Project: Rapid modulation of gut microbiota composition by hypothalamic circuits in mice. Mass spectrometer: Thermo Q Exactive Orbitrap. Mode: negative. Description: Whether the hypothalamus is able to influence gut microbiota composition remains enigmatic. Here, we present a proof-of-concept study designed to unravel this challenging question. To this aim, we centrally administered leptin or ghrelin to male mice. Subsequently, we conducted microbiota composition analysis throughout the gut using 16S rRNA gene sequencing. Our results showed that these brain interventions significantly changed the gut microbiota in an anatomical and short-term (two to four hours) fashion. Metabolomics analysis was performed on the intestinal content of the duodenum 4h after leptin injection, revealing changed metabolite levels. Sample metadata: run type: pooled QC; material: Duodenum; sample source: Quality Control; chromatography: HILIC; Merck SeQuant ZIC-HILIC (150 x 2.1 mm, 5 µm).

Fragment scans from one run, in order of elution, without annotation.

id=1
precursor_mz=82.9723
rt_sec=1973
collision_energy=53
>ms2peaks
61.8612 / 9237
66.7471 / 8295
68.4454 / 9999
75.5574 / 8806
77.8362 / 8601

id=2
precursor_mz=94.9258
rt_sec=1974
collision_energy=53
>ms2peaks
65.0547 / 3974
66.8102 / 4802
94.9259 / 9999

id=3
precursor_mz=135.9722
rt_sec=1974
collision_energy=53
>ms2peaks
61.9884 / 9999
91.9919 / 1221
92.9990 / 700
124.1393 / 687
135.9725 / 2514

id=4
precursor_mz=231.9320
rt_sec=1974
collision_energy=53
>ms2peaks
61.9884 / 9999
69.4050 / 856
73.8111 / 679
78.1123 / 738
99.9266 / 1410
108.3409 / 787
174.3681 / 784

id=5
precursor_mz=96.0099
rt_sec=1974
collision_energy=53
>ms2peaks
50.0034 / 4956
51.9772 / 1431
68.0144 / 9999
96.0102 / 3689

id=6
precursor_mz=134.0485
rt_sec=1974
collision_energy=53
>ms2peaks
76.0968 / 3239
80.9656 / 4108
107.0380 / 3811
130.0205 / 2944
134.0487 / 9999

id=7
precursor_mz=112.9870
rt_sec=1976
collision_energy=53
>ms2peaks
68.9958 / 9999
112.9870 / 363

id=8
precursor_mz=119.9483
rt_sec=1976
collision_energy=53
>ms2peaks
61.9883 / 9999

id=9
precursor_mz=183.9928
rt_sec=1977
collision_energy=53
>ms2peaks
68.9958 / 9999
69.9993 / 4628
98.8603 / 363
112.9872 / 1090
113.9905 / 2551
141.8524 / 364

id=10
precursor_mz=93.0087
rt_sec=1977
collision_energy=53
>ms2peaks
64.0070 / 3462
65.0148 / 7031
65.9990 / 3252
79.9846 / 1748
93.0103 / 9999

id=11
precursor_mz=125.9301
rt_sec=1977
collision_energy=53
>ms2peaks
52.9706 / 4057
65.9986 / 6347
81.0329 / 5258
91.9920 / 5952
100.0764 / 4741
125.9305 / 9999

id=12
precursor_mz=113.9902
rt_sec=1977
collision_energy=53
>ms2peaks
56.0790 / 6718
68.9961 / 9999
69.9993 / 7216
73.0449 / 6235
91.9912 / 7436

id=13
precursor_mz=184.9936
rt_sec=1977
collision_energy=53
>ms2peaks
68.9959 / 9999
114.9908 / 3464
119.9545 / 2502
163.9997 / 2206

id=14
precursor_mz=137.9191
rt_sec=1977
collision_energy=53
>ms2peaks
57.0643 / 1650
58.6473 / 1636
61.9884 / 9999
90.6806 / 2049
101.3980 / 1770

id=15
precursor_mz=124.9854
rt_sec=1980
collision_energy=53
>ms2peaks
61.9883 / 9999
85.8653 / 405
96.1211 / 359
96.9613 / 565

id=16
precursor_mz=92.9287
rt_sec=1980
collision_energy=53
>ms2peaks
65.0146 / 9347
71.0339 / 2071
72.8921 / 2071
74.8977 / 2207
92.9287 / 9999

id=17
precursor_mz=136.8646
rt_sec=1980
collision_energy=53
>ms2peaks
56.3221 / 1567
56.8037 / 1586
61.5550 / 1401
64.3438 / 1682
65.3163 / 1244
65.8358 / 1429
65.9986 / 2563
67.5295 / 1806
68.8725 / 1575
71.1324 / 1380
73.4021 / 1378
74.2982 / 1902
91.9920 / 2824
136.8645 / 9999

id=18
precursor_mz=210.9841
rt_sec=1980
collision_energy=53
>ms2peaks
87.0093 / 6728
91.9891 / 9916
91.9942 / 8588
110.9868 / 8251
110.9985 / 6967
173.2060 / 8798
176.8117 / 9999
